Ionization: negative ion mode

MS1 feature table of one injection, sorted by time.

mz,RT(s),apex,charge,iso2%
127.871,585,2.5e1,-,-
114.940,585,1.9e1,-,-
138.016,585,4.1e0,-,-
162.841,586,1.6e1,-,-
125.875,586,3.5e1,-,-
134.897,586,1.8e1,-,-
187.981,586,1.1e1,-,-
135.904,586,1.1e1,-,-
177.847,586,5.1e0,-,-
287.778,586,5.1e0,-,-
199.853,587,1.1e1,-,-
170.840,587,1.5e1,-,-
134.986,587,1.1e1,-,-
164.841,587,6.1e0,-,-
144.921,588,1.8e1,-,-
153.870,588,5.1e0,-,-
157.865,589,9.1e0,-,-
531.285,590,2.0e1,-,-
164.843,590,8.1e0,-,-
118.990,590,6.1e0,-,-
155.868,590,4.1e0,-,-
127.874,591,2.5e1,-,-
485.294,591,2.2e1,-,-
103.922,591,1.4e1,-,-
141.870,591,9.1e0,-,-
129.873,591,5.1e0,-,-
195.817,592,1.6e1,-,-
485.287,593,2.2e1,-,-
118.926,593,1.0e1,-,-
136.897,593,1.2e1,-,-
100.933,594,2.9e1,-,-
159.869,594,1.1e1,-,-
101.938,594,6.8e0,-,-
134.986,595,1.1e1,-,-
126.932,595,6.2e0,-,-
101.922,596,4.1e0,-,-
102.949,596,2.3e1,-,-
183.018,596,1.3e1,-,-
145.934,596,1.3e1,-,-
172.832,596,1.1e1,-,-
405.272,597,1.8e1,-,-
207.842,597,1.1e1,-,-
162.986,597,1.3e1,-,-
178.975,597,1.0e1,-,-
136.892,598,7.1e0,-,-
103.921,598,1.4e1,-,-
205.844,598,1.2e1,-,-
129.875,598,7.1e0,-,-
134.990,599,1.3e1,-,-
199.861,599,8.1e0,-,-
146.937,599,1.4e1,-,-
147.894,599,6.1e0,-,-
197.808,600,2.4e1,-,-
100.932,600,2.2e1,-,-
101.950,601,4.5e0,-,-
127.927,601,4.1e0,-,-
161.873,601,1.2e1,-,-
135.904,601,1.0e1,-,-
141.871,601,1.0e1,-,-
368.982,601,8.1e0,-,-
485.287,602,2.4e1,-,-
134.897,602,1.8e1,-,-
170.832,602,1.4e1,-,-
151.877,602,9.1e0,-,-
675.369,603,4.0e1,-,-
162.844,603,2.0e1,-,-
195.816,603,1.6e1,-,-
125.874,603,4.1e1,-,-
178.983,603,1.0e1,-,-
178.868,603,7.8e0,-,-
114.936,604,1.0e1,-,-
458.165,604,1.0e1,-,-
143.990,604,5.1e0,-,-
144.927,604,1.5e1,-,-
101.933,604,9.1e0,-,-
160.847,605,2.3e1,-,-
103.924,605,1.8e1,-,-
531.292,605,1.7e1,-,-
141.875,605,8.1e0,-,-
153.876,605,7.1e0,-,-
174.837,605,6.1e0,-,-
102.950,605,2.6e1,-,-
249.160,606,1.9e1,-,-
157.866,606,1.0e1,-,-
339.204,606,1.3e1,-,-
137.010,607,3.7e1,-,-
486.280,607,6.3e0,-,-
134.892,607,1.8e1,-,-
199.858,607,9.1e0,-,-
721.364,608,2.1e1,-,-
170.837,608,1.9e1,-,-
125.878,608,3.3e1,-,-
218.870,608,8.1e0,-,-
147.899,609,4.1e0,-,-
134.992,609,9.1e0,-,-
129.865,609,5.1e0,-,-
164.849,610,6.1e0,-,-
118.996,610,8.3e0,-,-
145.942,610,7.1e0,-,-
217.859,610,6.4e0,-,-
